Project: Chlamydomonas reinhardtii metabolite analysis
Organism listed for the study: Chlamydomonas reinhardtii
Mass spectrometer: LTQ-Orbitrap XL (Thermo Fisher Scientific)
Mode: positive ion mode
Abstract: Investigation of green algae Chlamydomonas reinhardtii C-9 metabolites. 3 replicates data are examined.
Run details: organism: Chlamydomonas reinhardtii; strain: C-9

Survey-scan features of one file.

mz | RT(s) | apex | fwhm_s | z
263.9330 | 1876 | 7.4e4 | 27 | -
304.9596 | 1876 | 7.3e4 | 27 | -
755.7429 | 1876 | 6.8e4 | 22 | 2
347.8160 | 1876 | 3.9e4 | 22 | -
738.9036 | 1876 | 3.1e4 | 27 | -
153.9484 | 1878 | 9.1e4 | 24 | -
265.9300 | 1878 | 5.1e4 | 27 | -
170.0661 | 1878 | 4.7e4 | 63 | -
161.9800 | 1878 | 4.3e4 | 87 | -
1299.5040 | 1878 | 3.8e4 | 19 | -
1169.6708 | 1878 | 3.6e4 | 52 | -
1478.7288 | 1878 | 3.3e4 | 41 | -
1150.2339 | 1878 | 3.0e4 | 47 | -
151.9496 | 1881 | 1.5e5 | 30 | -
844.9037 | 1881 | 1.4e5 | 74 | -
857.2826 | 1881 | 6.1e4 | 17 | 2
746.0782 | 1881 | 4.7e4 | 38 | -
816.1579 | 1881 | 3.6e4 | 69 | -
561.2501 | 1881 | 3.0e4 | 19 | -
291.9763 | 1884 | 5.2e4 | 66 | -
376.0469 | 1889 | 3.3e4 | 303 | -
177.9961 | 1892 | 6.9e4 | 81 | -
1661.5283 | 1904 | 4.7e4 | 21 | -
1147.6808 | 1904 | 4.5e4 | 37 | -
1721.5183 | 1906 | 3.0e4 | 27 | -
1639.5462 | 1909 | 1.4e5 | 21 | 1
1294.1378 | 1909 | 6.9e4 | 41 | -
810.3836 | 1913 | 4.4e4 | 42 | 2
1033.5160 | 1913 | 3.0e4 | 34 | -
618.5864 | 1916 | 8.0e4 | 46 | 2
235.1756 | 1919 | 8.2e4 | 60 | -
378.0428 | 1919 | 5.7e4 | 133 | -
150.0760 | 1919 | 5.3e4 | 25 | -
618.8373 | 1922 | 8.4e4 | 66 | 2
810.3731 | 1922 | 3.9e4 | 128 | -
277.8358 | 1931 | 1.3e5 | 41 | -
348.0701 | 1931 | 3.5e4 | 152 | -
1475.1582 | 1934 | 3.4e4 | 43 | -
1033.3149 | 1934 | 3.4e4 | 37 | -
204.9668 | 1938 | 1.1e5 | 51 | -
1147.5707 | 1938 | 4.5e4 | 19 | -
1150.3447 | 1938 | 3.5e4 | 28 | -
814.9877 | 1938 | 3.3e4 | 88 | -
816.9847 | 1938 | 3.2e4 | 165 | -
184.1120 | 1938 | 3.0e4 | 149 | -
416.2501 | 1941 | 7.4e4 | 35 | 2
278.1704 | 1941 | 5.1e4 | 37 | -
810.9535 | 1941 | 4.3e4 | 213 | -
392.2874 | 1941 | 3.7e4 | 152 | -
574.8995 | 1941 | 3.3e4 | 31 | -
718.1220 | 1941 | 3.0e4 | 69 | -
200.9957 | 1944 | 6.1e4 | 38 | -
1476.3042 | 1944 | 3.7e4 | 22 | -
1231.8147 | 1944 | 3.2e4 | 66 | -
373.8714 | 1944 | 3.0e4 | 38 | -
1026.3125 | 1950 | 1.0e5 | 18 | 1
529.1241 | 1950 | 6.2e4 | 16 | -
435.1669 | 1950 | 4.0e4 | 116 | -
1721.1860 | 1950 | 3.0e4 | 25 | -
1801.5993 | 1956 | 1.5e5 | 16 | 1
574.6990 | 1956 | 4.0e4 | 85 | -
181.9882 | 1959 | 1.7e5 | 25 | -
1823.5813 | 1959 | 5.2e4 | 16 | 1
928.2629 | 1959 | 4.9e4 | 16 | 2
569.6113 | 1959 | 3.0e4 | 16 | -
558.5851 | 1965 | 1.8e5 | 116 | -
163.1328 | 1965 | 6.9e4 | 198 | -
1841.7603 | 1965 | 3.8e4 | 35 | -
771.7711 | 1965 | 3.5e4 | 35 | -
1148.0154 | 1969 | 1.1e5 | 26 | -
964.7128 | 1969 | 5.6e4 | 35 | -
964.4624 | 1969 | 3.8e4 | 42 | -
543.7907 | 1969 | 3.4e4 | 82 | 2
422.0032 | 1969 | 3.3e4 | 168 | -
731.5886 | 1969 | 3.2e4 | 13 | -
1033.1143 | 1969 | 3.1e4 | 60 | -
164.0917 | 1972 | 1.2e5 | 29 | -
239.6477 | 1972 | 3.9e4 | 51 | -
558.2533 | 1978 | 9.6e4 | 35 | -
285.9170 | 1978 | 7.1e4 | 204 | -
731.3880 | 1978 | 3.3e4 | 79 | -
890.9387 | 1978 | 3.1e4 | 76 | -
939.4685 | 1978 | 3.0e4 | 31 | -
419.1909 | 1982 | 1.3e5 | 44 | 2
418.9417 | 1982 | 6.6e4 | 32 | 1
150.0760 | 1982 | 5.7e4 | 32 | -
558.9195 | 1985 | 1.5e5 | 106 | 3
1147.9043 | 1985 | 7.3e4 | 41 | -
577.8138 | 1985 | 4.7e4 | 35 | -
731.1874 | 1985 | 4.0e4 | 51 | -
1289.5304 | 1985 | 3.0e4 | 15 | -
334.8572 | 1988 | 8.9e4 | 31 | 3
226.9514 | 1988 | 4.8e4 | 57 | -
208.9491 | 1988 | 4.0e4 | 19 | -
194.1175 | 1988 | 4.0e4 | 104 | -
964.9637 | 1988 | 4.0e4 | 69 | -
199.9987 | 1988 | 3.6e4 | 32 | -
860.3767 | 1988 | 3.4e4 | 51 | -
204.9668 | 1991 | 1.7e5 | 38 | -
200.9956 | 1991 | 9.5e4 | 28 | -
832.3965 | 1991 | 9.3e4 | 91 | 2
1147.7575 | 1991 | 9.0e4 | 456 | -
209.9460 | 1991 | 7.5e4 | 31 | -
158.9638 | 1991 | 7.3e4 | 31 | -
1120.7292 | 1991 | 7.3e4 | 34 | -
217.9984 | 1991 | 7.1e4 | 47 | -
286.8395 | 1991 | 5.6e4 | 38 | 3
845.9332 | 1991 | 4.4e4 | 186 | 2
501.7822 | 1991 | 4.0e4 | 31 | 2
266.2325 | 1991 | 3.4e4 | 31 | -
837.8755 | 1991 | 3.3e4 | 50 | -
180.9898 | 1991 | 3.0e4 | 165 | -
1114.5517 | 1997 | 2.9e4 | 133 | -
1963.6521 | 2000 | 7.7e4 | 16 | 1
1009.2896 | 2000 | 5.4e4 | 16 | -
1148.4616 | 2000 | 3.3e4 | 75 | -
1841.6184 | 2000 | 3.0e4 | 48 | -
235.1749 | 2003 | 8.4e4 | 60 | -
810.8799 | 2003 | 4.0e4 | 128 | 2
227.5804 | 2003 | 3.2e4 | 22 | -
222.6556 | 2007 | 1.6e5 | 31 | 2
195.9934 | 2007 | 7.4e4 | 183 | -
1081.2200 | 2007 | 4.7e4 | 109 | -
833.3991 | 2007 | 3.9e4 | 103 | -
1476.4479 | 2007 | 3.5e4 | 79 | -
235.1707 | 2007 | 3.3e4 | 93 | -
180.1293 | 2010 | 5.8e4 | 31 | -
1620.8254 | 2010 | 4.9e4 | 133 | 1
1766.6089 | 2010 | 4.7e4 | 16 | 1
1001.3028 | 2010 | 4.6e4 | 13 | 2
411.7046 | 2010 | 3.1e4 | 28 | -
1295.8853 | 2019 | 4.7e4 | 34 | -
1296.0101 | 2019 | 4.5e4 | 34 | -
154.4856 | 2019 | 3.7e4 | 46 | -
535.2701 | 2019 | 3.5e4 | 37 | -
416.4462 | 2019 | 3.1e4 | 19 | -
415.9497 | 2022 | 1.2e5 | 28 | -
221.7493 | 2022 | 1.2e5 | 25 | -
235.1845 | 2022 | 8.7e4 | 72 | -
235.1759 | 2022 | 6.4e4 | 31 | -
177.9576 | 2022 | 6.1e4 | 25 | -
810.8885 | 2022 | 4.8e4 | 93 | -
1147.5687 | 2022 | 3.8e4 | 31 | -
214.9175 | 2022 | 3.6e4 | 31 | -
167.0153 | 2022 | 3.5e4 | 12 | -
608.2716 | 2022 | 3.3e4 | 44 | -
259.1483 | 2022 | 3.2e4 | 34 | -
1123.7169 | 2022 | 3.2e4 | 106 | -
1731.5348 | 2022 | 3.2e4 | 41 | -
416.1959 | 2022 | 3.1e4 | 19 | -
218.9841 | 2022 | 3.0e4 | 25 | -
213.0182 | 2025 | 1.6e5 | 37 | -
829.3881 | 2025 | 1.3e5 | 52 | -
171.0057 | 2025 | 8.1e4 | 34 | -
288.9192 | 2025 | 6.6e4 | 37 | -
155.5048 | 2025 | 6.0e4 | 25 | -
1481.0095 | 2025 | 4.1e4 | 25 | -
256.1457 | 2025 | 3.9e4 | 37 | -
233.9665 | 2025 | 3.6e4 | 25 | -
939.2860 | 2025 | 3.4e4 | 43 | -
1296.3859 | 2025 | 3.3e4 | 34 | -
1152.3430 | 2028 | 3.4e4 | 18 | -
554.5905 | 2028 | 3.4e4 | 18 | 3
820.4032 | 2028 | 3.0e4 | 28 | -
1296.1356 | 2031 | 5.5e4 | 18 | -
327.1787 | 2031 | 3.4e4 | 37 | -
1295.7594 | 2031 | 3.1e4 | 40 | -
282.9048 | 2038 | 5.5e4 | 25 | -
152.9471 | 2041 | 1.8e5 | 21 | -
829.8897 | 2041 | 1.2e5 | 55 | 2
220.9345 | 2041 | 1.1e5 | 21 | -
1146.7540 | 2044 | 1.5e5 | 195 | -
282.0212 | 2044 | 1.3e5 | 99 | -
1082.3295 | 2044 | 8.7e4 | 18 | 2
271.9163 | 2044 | 6.0e4 | 49 | -
288.9215 | 2044 | 4.7e4 | 15 | -
378.0455 | 2044 | 4.5e4 | 65 | -
240.1804 | 2044 | 4.2e4 | 137 | -
286.0153 | 2044 | 3.5e4 | 112 | -
1114.5521 | 2044 | 3.5e4 | 40 | 1
1478.8717 | 2044 | 3.3e4 | 33 | -
284.0182 | 2047 | 1.2e5 | 53 | -
199.1804 | 2047 | 1.2e5 | 640 | -
235.1863 | 2047 | 7.6e4 | 43 | -
235.1741 | 2047 | 6.2e4 | 37 | -
294.2637 | 2047 | 6.1e4 | 459 | -
207.1590 | 2047 | 5.6e4 | 68 | -
158.0964 | 2047 | 5.0e4 | 855 | -
181.9880 | 2047 | 3.0e4 | 28 | -
852.3913 | 2047 | 3.0e4 | 62 | 2
224.1856 | 2050 | 3.3e4 | 33 | -
810.4389 | 2056 | 6.1e4 | 146 | -
172.9563 | 2056 | 3.2e4 | 171 | -
376.0283 | 2056 | 3.1e4 | 71 | -
419.6920 | 2062 | 4.1e4 | 49 | -
195.1226 | 2065 | 4.1e4 | 93 | -
1110.6661 | 2065 | 3.2e4 | 201 | -
235.1753 | 2068 | 1.1e5 | 46 | -
810.3780 | 2068 | 6.5e4 | 49 | 2
1148.7605 | 2068 | 4.2e4 | 161 | -
